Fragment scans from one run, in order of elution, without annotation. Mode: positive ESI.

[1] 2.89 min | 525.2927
154.1037 <8>  188.0882 <5>  225.0708 <6>  249.0264 <9>  284.1595 <6>
301.1825 <7>  337.1048 <5>  355.0349 <6>  407.1303 <6>  446.3480 <6>
471.9772 <5>  506.0648 <6>  522.2982 <7>  523.2930 <5>  525.2886 <100>

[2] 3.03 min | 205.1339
49.0423 <2>  105.0333 <2>  107.1201 <2>  132.1583 <2>  140.1465 <3>
145.9305 <2>  149.0656 <4>  153.0578 <3>  156.0517 <2>  162.9731 <2>
163.9896 <3>  164.9662 <3>  165.0541 <3>  166.0862 <3>  167.0135 <2>
168.8266 <3>  169.0172 <3>  178.1203 <47>  178.1567 <3>  179.1252 <6>
180.1192 <3>  180.9857 <5>  183.1610 <4>  183.9970 <3>  184.9756 <3>
188.1044 <3>  189.1295 <2>  190.9926 <2>  196.1369 <3>  196.1625 <4>
205.1318 <100>

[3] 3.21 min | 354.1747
91.0593 <9>  132.9648 <7>  162.9715 <8>  171.0369 <7>  171.0630 <8>
171.1020 <7>  207.0786 <7>  221.0751 <8>  222.0795 <7>  226.1077 <7>
230.1117 <9>  232.0601 <7>  242.1238 <9>  246.9980 <10>  249.0605 <7>
251.1285 <7>  252.1609 <7>  256.0602 <7>  257.9746 <7>  267.0455 <9>
270.1083 <8>  273.1129 <9>  278.0823 <8>  278.1520 <7>  286.9944 <9>
288.6929 <7>  288.9221 <8>  292.1836 <8>  307.1135 <7>  313.9143 <11>
314.0907 <9>  316.2000 <8>  318.1496 <9>  322.2595 <9>  351.1722 <11>
354.1703 <100>

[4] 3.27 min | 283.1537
121.9700 <7>  147.9570 <6>  151.0721 <6>  156.1411 <8>  165.0719 <6>
178.1212 <14>  179.1188 <7>  188.8530 <6>  193.1246 <9>  203.0060 <7>
203.1167 <7>  204.0965 <8>  205.1311 <100>  206.1320 <8>  207.0901 <8>
213.9979 <7>  223.1427 <6>  227.1085 <7>  231.0824 <5>  235.0976 <9>
237.1175 <11>  238.0992 <7>  244.1349 <7>  270.0397 <6>  281.1209 <7>

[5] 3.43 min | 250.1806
107.0005 <6>  109.0629 <7>  113.0585 <7>  116.9322 <6>  122.0579 <8>
123.0052 <6>  123.1112 <6>  141.0477 <7>  149.0945 <6>  169.0148 <5>
171.1202 <8>  178.1477 <6>  178.9508 <6>  179.1479 <7>  180.1136 <7>
182.0097 <12>  205.0642 <6>  205.0987 <7>  211.0267 <7>  226.0567 <7>
226.9523 <6>  230.9698 <8>  245.2026 <7>  248.2350 <6>  250.1768 <100>

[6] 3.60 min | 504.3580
95.0916 <8>  144.1019 <7>  160.0957 <8>  184.1052 <8>  204.1281 <9>
236.1493 <23>  236.2262 <7>  237.1523 <8>  250.1711 <10>  273.1793 <8>
291.1556 <7>  319.2020 <7>  333.2135 <7>  335.2540 <14>  336.2785 <8>
344.2035 <7>  362.2137 <11>  370.2135 <8>  390.1563 <8>  402.2472 <10>
415.8552 <8>  421.2523 <14>  449.2585 <11>  450.3226 <7>  466.3155 <11>
468.3291 <27>  469.3372 <11>  470.3489 <20>  475.1045 <7>  484.3270 <27>
485.3320 <17>  486.3398 <59>  487.3474 <20>  494.3459 <16>  502.3424 <19>
504.3540 <100>

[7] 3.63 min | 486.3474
101.0593 <6>  130.9165 <5>  131.0903 <7>  162.1089 <6>  191.1454 <5>
201.1361 <5>  205.0161 <6>  229.1589 <5>  231.1729 <5>  236.1484 <29>
237.1484 <5>  250.1788 <9>  270.2624 <7>  327.9263 <5>  329.9659 <7>
349.0151 <6>  350.9028 <5>  373.0871 <6>  373.1660 <6>  401.2122 <7>
405.2889 <5>  406.9133 <6>  427.0255 <5>  428.6640 <6>  430.9251 <5>
433.2419 <5>  437.3363 <5>  455.7400 <5>  466.6993 <5>  468.3357 <8>
469.4091 <5>  470.3448 <19>  483.0394 <5>  483.1156 <6>  484.3243 <15>
486.3426 <100>

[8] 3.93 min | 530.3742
102.0501 <13>  117.0767 <9>  144.1027 <9>  236.1513 <33>  237.1548 <11>
238.1547 <10>  290.1607 <24>  316.1827 <9>  344.2091 <9>  353.2686 <11>
354.2763 <9>  359.2315 <18>  370.2236 <11>  400.2342 <12>  405.0645 <8>
407.9055 <12>  411.8787 <9>  433.2875 <9>  434.8134 <9>  442.2741 <14>
447.2649 <12>  455.0519 <8>  492.3305 <40>  494.3466 <45>  495.3525 <10>
496.3662 <19>  500.1450 <12>  505.9348 <10>  510.3404 <100>  511.3539 <25>
512.3567 <46>  513.3702 <18>  527.3501 <9>  528.2964 <10>  528.3536 <41>
530.3665 <26>

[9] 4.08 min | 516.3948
107.9663 <9>  116.0731 <8>  135.0523 <9>  140.0686 <7>  231.1032 <8>
236.1491 <29>  236.1868 <7>  282.1063 <6>  320.1623 <10>  360.1569 <7>
363.2039 <6>  384.2447 <7>  411.6927 <9>  431.2467 <6>  436.2795 <7>
441.0943 <8>  477.1493 <7>  480.3587 <5>  496.3527 <11>  497.3730 <5>
498.3792 <100>  498.4592 <7>  499.3822 <47>  500.3577 <9>  500.3880 <11>
513.3676 <7>  514.3668 <12>  516.3875 <30>

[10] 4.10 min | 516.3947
158.9641 <7>  160.1079 <6>  162.1214 <6>  173.0916 <5>  235.1329 <5>
236.1510 <30>  243.9328 <6>  278.0923 <6>  293.9174 <7>  303.8926 <5>
323.1642 <8>  325.2642 <6>  338.2344 <6>  351.2492 <5>  378.8987 <5>
382.9424 <6>  387.8774 <6>  395.2224 <6>  401.2476 <5>  408.2709 <5>
428.1773 <6>  435.7098 <7>  441.3029 <6>  451.1537 <5>  477.2794 <6>
480.3653 <9>  484.2181 <5>  488.4625 <5>  495.3576 <7>  496.3647 <9>
498.3800 <100>  499.3781 <36>  500.3682 <5>  502.3367 <6>  514.2546 <5>
514.3746 <19>

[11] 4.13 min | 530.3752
127.0174 <13>  141.1352 <11>  144.1111 <9>  160.0925 <8>  161.1017 <9>
219.0997 <8>  236.1508 <34>  250.8982 <9>  277.1802 <12>  290.1640 <10>
309.1402 <8>  372.2416 <12>  372.3183 <11>  384.2330 <9>  384.3457 <9>
390.2485 <11>  393.2364 <11>  402.2457 <26>  403.8630 <9>  420.0778 <8>
440.8430 <9>  443.8235 <9>  449.7722 <10>  467.3567 <8>  472.0065 <9>
479.4297 <11>  494.3479 <25>  496.3607 <72>  497.3657 <31>  498.3696 <10>
510.3417 <28>  512.3573 <100>  513.3613 <39>  514.3739 <22>  528.3495 <11>
530.3691 <44>

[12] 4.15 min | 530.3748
131.0826 <9>  149.0679 <8>  158.9616 <8>  161.0183 <9>  211.2118 <13>
226.9536 <16>  232.2057 <8>  236.1493 <24>  252.1416 <10>  288.9297 <10>
290.1619 <19>  291.1702 <13>  304.1757 <8>  310.8679 <8>  353.2663 <9>
355.2727 <8>  384.9626 <11>  391.2535 <13>  400.2634 <8>  402.2622 <10>
403.2489 <8>  413.2809 <9>  450.3549 <8>  465.6673 <9>  482.3497 <8>
490.9024 <10>  494.3377 <19>  495.3575 <8>  496.3601 <62>  497.3614 <23>
510.3375 <16>  512.3550 <100>  513.3750 <28>  514.3719 <31>  528.3495 <14>
528.6709 <8>

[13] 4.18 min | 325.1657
135.0523 <17>  144.0611 <9>  179.2014 <9>  240.1650 <6>  242.9330 <9>
247.9594 <8>  249.0608 <6>  256.0030 <9>  263.9971 <9>  275.9955 <7>
283.2608 <8>  284.0888 <8>  289.2243 <7>  294.2794 <7>  294.9490 <8>
296.1226 <10>  308.0881 <9>  323.1443 <7>  323.1914 <6>  325.1620 <100>

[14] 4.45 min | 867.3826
161.0992 <3>  437.1916 <3>  453.1088 <3>  453.1680 <100>  454.1694 <29>
455.1659 <12>  456.1842 <3>  624.1282 <3>

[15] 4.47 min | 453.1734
144.0801 <2>  167.1162 <1>  216.9222 <1>  234.1447 <1>  236.0857 <2>
258.0450 <1>  282.7985 <1>  306.1907 <2>  309.9492 <1>  310.0088 <2>
352.8961 <1>  362.9154 <1>  365.2002 <1>  373.9059 <1>  384.8532 <1>
391.1654 <2>  413.1272 <1>  417.2719 <1>  431.0320 <1>  443.0901 <1>
453.1686 <100>

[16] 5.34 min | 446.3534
121.1056 <39>  144.0755 <24>  156.0641 <29>  166.0862 <34>  182.0905 <30>
226.9508 <60>  234.9039 <26>  236.1490 <100>  237.1499 <43>  243.9423 <24>
260.9886 <26>  266.9352 <25>  300.1573 <34>  337.2727 <24>  341.2466 <27>
344.3641 <25>  346.0578 <24>  358.3500 <28>  367.8845 <30>  382.8805 <29>
385.1270 <24>  385.1934 <23>  390.9098 <25>  396.8903 <30>  397.1639 <32>
397.9020 <25>  408.3356 <23>  410.8492 <24>  428.1859 <23>  428.3366 <92>
429.3305 <28>

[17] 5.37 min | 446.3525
211.2033 <2>  212.2024 <2>  226.9466 <5>  236.1495 <15>  237.1473 <4>
238.1608 <2>  239.0616 <3>  248.1256 <2>  276.1641 <2>  303.1300 <2>
330.8882 <2>  335.2325 <2>  362.0177 <2>  367.8883 <2>  370.8375 <2>
395.9075 <2>  397.9297 <2>  407.1098 <2>  415.0149 <2>  426.8443 <2>
428.3395 <8>  429.3275 <2>  429.3582 <3>  433.3913 <3>  446.3480 <100>

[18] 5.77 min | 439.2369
95.0837 <7>  135.0546 <7>  163.1190 <9>  177.1119 <10>  186.0300 <8>
222.9050 <8>  240.9146 <7>  245.1468 <8>  288.9258 <5>  296.2048 <10>
319.1339 <9>  353.2703 <9>  357.1377 <13>  359.1302 <8>  359.1868 <8>
362.2259 <8>  379.2050 <8>  390.7995 <8>  396.8636 <7>  397.1587 <5>
400.0367 <11>  413.6940 <8>  414.2951 <6>  416.1833 <8>  432.2686 <9>
436.1914 <7>  437.1968 <17>  439.2310 <100>

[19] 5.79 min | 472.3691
100.1072 <5>  107.0830 <5>  108.0946 <6>  144.1018 <6>  177.1108 <5>
188.1072 <6>  191.1055 <6>  200.9499 <5>  236.1499 <33>  237.1423 <5>
237.1668 <6>  288.9233 <5>  291.1367 <7>  312.2596 <6>  336.8526 <5>
369.0385 <6>  373.1332 <6>  380.2564 <6>  381.8688 <6>  394.0921 <5>
404.9684 <6>  411.2246 <6>  423.2050 <5>  426.2115 <7>  428.1614 <5>
433.3414 <6>  437.2573 <6>  441.2660 <5>  454.3529 <7>  464.1495 <5>
468.3261 <6>  469.3288 <6>  469.9513 <6>  472.3634 <100>

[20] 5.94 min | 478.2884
121.0662 <3>  133.0909 <4>  144.0706 <3>  153.0724 <3>  155.1008 <3>
165.0923 <3>  177.1095 <8>  199.1229 <3>  210.1141 <4>  221.1367 <10>
226.9584 <4>  232.1208 <3>  232.1420 <3>  233.1985 <3>  241.0473 <3>
290.1726 <4>  298.1569 <4>  314.1753 <3>  365.8865 <3>  366.8999 <3>
377.2694 <3>  395.2619 <3>  400.0205 <4>  403.0476 <3>  411.2303 <8>
411.7274 <4>  412.0316 <3>  414.9091 <3>  426.2726 <3>  443.3331 <3>
466.3038 <3>  467.2915 <3>  470.0110 <3>  475.2839 <4>  475.7738 <5>
478.2822 <100>

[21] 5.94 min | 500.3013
133.1002 <10>  147.0795 <10>  157.8468 <10>  237.1511 <8>  277.2133 <6>
284.9380 <7>  310.1875 <7>  348.2194 <8>  362.9306 <10>  367.9720 <6>
382.8373 <8>  394.2298 <8>  421.1852 <7>  428.8777 <7>  433.7386 <9>
463.1733 <6>  477.7317 <12>  490.3073 <7>  497.2420 <7>  497.8191 <7>
498.3300 <8>  498.3744 <13>  500.2949 <100>

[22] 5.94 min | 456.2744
133.0864 <8>  135.0961 <7>  147.0803 <9>  165.0872 <7>  170.0908 <6>
199.1311 <7>  209.1257 <6>  221.1373 <8>  237.1388 <6>  278.2151 <7>
371.2014 <7>  389.2152 <6>  437.1027 <8>  445.2755 <6>  445.7629 <8>
453.7788 <6>  454.7414 <8>  456.2690 <100>

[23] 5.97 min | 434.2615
121.0605 <3>  155.0958 <4>  165.1076 <5>  172.1241 <4>  177.1079 <5>
199.1308 <5>  200.0224 <4>  202.0457 <5>  220.9331 <4>  221.1284 <5>
233.1863 <3>  287.9020 <3>  300.9125 <4>  301.1681 <4>  307.1488 <3>
323.1855 <4>  324.1666 <4>  348.8063 <4>  357.2051 <4>  378.2286 <5>
378.7242 <4>  423.0692 <5>  429.8509 <4>  434.2555 <100>

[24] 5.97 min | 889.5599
177.1079 <6>  287.1326 <6>  329.2499 <6>  413.1069 <6>  435.7679 <8>
483.2768 <6>  531.3605 <6>  650.9982 <6>  709.7579 <6>  718.7207 <7>
734.4882 <7>  810.6135 <8>  814.8975 <6>  831.1878 <10>  833.7260 <6>
858.5333 <6>  885.6147 <6>  889.5471 <100>

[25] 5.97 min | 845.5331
133.9788 <4>  207.1301 <5>  382.9813 <4>  389.2347 <6>  429.1909 <6>
484.3581 <4>  523.2573 <4>  586.3707 <4>  635.1453 <4>  692.9072 <4>
714.8787 <4>  754.7457 <5>  775.4229 <5>  777.3695 <5>  780.9584 <4>
789.7097 <6>  808.0292 <3>  809.0107 <4>  841.5361 <3>  842.5835 <5>
844.0042 <5>  845.5206 <100>

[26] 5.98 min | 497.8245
102.0681 <46>  177.1111 <100>  206.1312 <41>  221.1313 <49>  226.9489 <30>
236.1564 <53>  263.1277 <38>  277.2248 <44>  279.0589 <42>  292.9184 <38>
317.0074 <43>  362.9286 <31>  382.8099 <37>  387.3561 <43>  397.2507 <44>
403.1674 <47>  433.2425 <37>  433.7437 <50>  433.7800 <52>  443.5132 <43>
455.9942 <39>  459.1447 <37>  476.2537 <45>  489.7929 <42>  490.3116 <33>
495.0518 <39>

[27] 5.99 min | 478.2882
105.0618 <1>  121.0662 <1>  133.0892 <1>  165.0894 <2>  177.1119 <1>
199.1267 <2>  248.1319 <1>  253.1440 <1>  254.1436 <1>  277.2242 <1>
309.1929 <1>  320.1787 <1>  370.2322 <1>  404.9883 <1>  411.2252 <3>
422.2419 <1>  435.2306 <1>  436.2298 <1>  442.0002 <1>  442.2447 <1>
447.2522 <1>  450.9724 <1>  453.2492 <1>  467.2904 <2>  467.7961 <1>
467.8695 <1>  475.0795 <1>  475.2711 <1>  475.8006 <2>  476.3029 <1>
478.2824 <100>

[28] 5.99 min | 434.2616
133.0912 <5>  147.0816 <2>  165.0912 <2>  171.0684 <3>  175.1008 <2>
188.0963 <3>  189.0419 <2>  210.1201 <3>  218.9999 <2>  221.1346 <3>
241.1959 <3>  243.1228 <2>  243.1472 <2>  277.2137 <2>  278.2154 <2>
297.1733 <2>  317.1602 <2>  325.7314 <3>  331.2034 <2>  368.2015 <3>
398.9986 <2>  415.3029 <2>  419.2263 <2>  431.2630 <3>  431.7594 <2>
434.2572 <100>

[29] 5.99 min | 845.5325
102.9973 <2>  237.1028 <2>  281.0677 <2>  314.2745 <3>  527.2310 <2>
539.7209 <2>  572.7924 <3>  637.4305 <3>  714.7573 <2>  746.2736 <2>
751.7861 <3>  764.2689 <2>  771.2120 <3>  823.7804 <2>  830.0002 <2>
832.8826 <2>  841.5724 <2>  843.1325 <2>  843.5640 <2>  845.5228 <100>

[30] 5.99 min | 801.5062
277.1176 <1>  407.2304 <2>  463.2714 <2>  464.2473 <1>  499.7489 <2>
515.7457 <1>  597.7668 <2>  605.7739 <2>  663.8438 <1>  709.8013 <1>
716.9513 <1>  716.9886 <2>  797.5515 <1>  798.5450 <2>  799.4721 <1>
799.5870 <1>  801.4957 <100>

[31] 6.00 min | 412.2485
102.0682 <35>  133.0627 <32>  156.8933 <37>  165.0899 <100>  177.1150 <40>
178.1373 <29>  197.0779 <27>  211.9156 <44>  221.1361 <40>  227.1236 <26>
232.1463 <41>  255.1218 <26>  279.9410 <26>  283.1537 <32>  287.1229 <27>
331.1708 <42>  345.1822 <36>  353.2069 <26>  353.6671 <26>  356.2169 <51>
365.7195 <26>  371.1711 <28>  409.2291 <27>

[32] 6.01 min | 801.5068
158.9632 <1>  265.1761 <1>  283.2245 <1>  415.1981 <1>  423.9428 <1>
461.9737 <1>  524.7896 <1>  525.7658 <1>  586.7773 <1>  588.7750 <1>
655.3798 <1>  672.7872 <1>  715.4449 <1>  723.4848 <1>  726.8400 <1>
761.7960 <1>  762.4664 <1>  797.5414 <1>  798.5326 <1>  801.4996 <100>

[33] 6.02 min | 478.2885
157.0606 <3>  164.9368 <2>  165.0927 <3>  188.0993 <3>  199.1260 <4>
200.1046 <3>  209.1147 <3>  227.1360 <3>  233.1904 <3>  261.8643 <3>
273.1432 <2>  287.0424 <3>  300.8892 <3>  337.8766 <2>  365.1949 <2>
411.2331 <2>  434.2517 <3>  434.8804 <3>  443.4013 <3>  447.2149 <3>
463.2408 <3>  467.7812 <2>  468.2882 <2>  475.2837 <2>  475.8081 <3>
476.2711 <3>  476.3269 <4>  478.2831 <100>

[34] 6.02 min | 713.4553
126.0528 <2>  230.8616 <1>  233.1353 <2>  347.1626 <2>  394.9464 <1>
451.7934 <2>  463.2451 <2>  471.3465 <1>  479.2611 <2>  480.8965 <2>
503.8380 <1>  557.7927 <2>  585.2307 <2>  608.1653 <1>  642.3806 <2>
671.0383 <2>  710.4017 <2>  710.6669 <2>  711.5198 <1>  713.4459 <100>

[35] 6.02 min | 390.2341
121.0642 <3>  153.0531 <4>  166.0993 <4>  177.1163 <6>  215.0974 <4>
220.1120 <3>  221.1408 <3>  226.1412 <3>  229.1019 <3>  255.0681 <3>
255.1571 <3>  261.1144 <3>  279.1661 <3>  328.1106 <3>  332.2225 <3>
333.2136 <3>  341.2030 <3>  349.1816 <5>  351.6605 <4>  354.1057 <5>
358.0191 <3>  363.0794 <3>  387.2201 <11>  387.7236 <5>  388.2173 <5>
390.2310 <100>

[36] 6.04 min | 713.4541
709.4998 <1>  713.4465 <100>

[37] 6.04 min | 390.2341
121.0652 <3>  123.1138 <2>  152.1238 <2>  161.1223 <2>  166.0886 <2>
177.1190 <2>  183.0967 <3>  199.0951 <3>  202.0803 <3>  209.1147 <4>
225.0919 <2>  261.1338 <2>  334.1953 <2>  387.2250 <4>  387.7223 <8>
388.2233 <5>  390.2299 <100>

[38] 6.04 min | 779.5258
115.0570 <8>  121.0643 <8>  123.0829 <9>  126.0015 <9>  133.0877 <22>
147.0807 <9>  165.0869 <14>  177.1112 <13>  193.1291 <8>  219.1240 <9>
222.1454 <9>  233.1904 <18>  236.1291 <7>  267.1763 <8>  277.2166 <34>
309.1854 <9>  321.2458 <11>  323.1865 <8>  397.2457 <23>  409.3010 <8>
435.2624 <10>  441.2707 <9>  455.3328 <7>  456.3356 <8>  479.2263 <8>
580.9917 <8>  628.8427 <11>  635.0468 <9>  673.4431 <8>  693.4700 <8>
713.4428 <56>  714.4507 <16>  717.5014 <8>  776.4786 <8>  777.4606 <7>
779.5169 <100>

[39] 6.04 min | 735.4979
120.0938 <15>  131.0716 <20>  133.0876 <17>  165.0961 <10>  175.0967 <20>
177.1119 <28>  178.1204 <11>  191.1717 <13>  217.1192 <10>  219.1209 <11>
221.1373 <17>  233.1894 <18>  235.1423 <10>  266.1623 <19>  277.2187 <31>
278.1892 <9>  278.2191 <15>  283.1809 <10>  309.2013 <16>  321.2385 <13>
343.2170 <11>  351.2128 <14>  365.2634 <10>  398.2482 <10>  404.2323 <10>
409.2916 <9>  441.2722 <9>  443.2715 <10>  491.2919 <10>  529.3361 <10>
587.5393 <11>  623.3585 <13>  664.9016 <10>  669.4227 <12>  671.4267 <15>
735.4917 <100>

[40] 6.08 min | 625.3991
155.0688 <1>  178.1347 <1>  183.1019 <1>  185.0767 <1>  186.0862 <1>
198.1496 <1>  203.0658 <1>  243.1239 <1>  259.1192 <1>  260.1181 <1>
271.1479 <1>  274.1504 <1>  300.8889 <1>  331.1784 <1>  347.1661 <1>
412.8123 <1>  419.2142 <1>  473.7603 <1>  513.2626 <1>  531.9672 <1>
552.2731 <1>  567.5269 <1>  575.2341 <1>  579.6486 <1>  583.0654 <1>
584.1472 <1>  586.3187 <1>  587.0563 <1>  589.8518 <1>  591.2545 <1>
601.9836 <1>  616.2878 <1>  617.0605 <1>  622.4199 <1>  623.4880 <1>
625.3925 <100>

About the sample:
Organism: Cyanobacteria
Mass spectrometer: maXis
Preparation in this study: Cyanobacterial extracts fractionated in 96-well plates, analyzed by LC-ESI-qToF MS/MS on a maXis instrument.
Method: LC-ESI-qToF MS/MS, maXis
Project: Cyanobacteria
Accession: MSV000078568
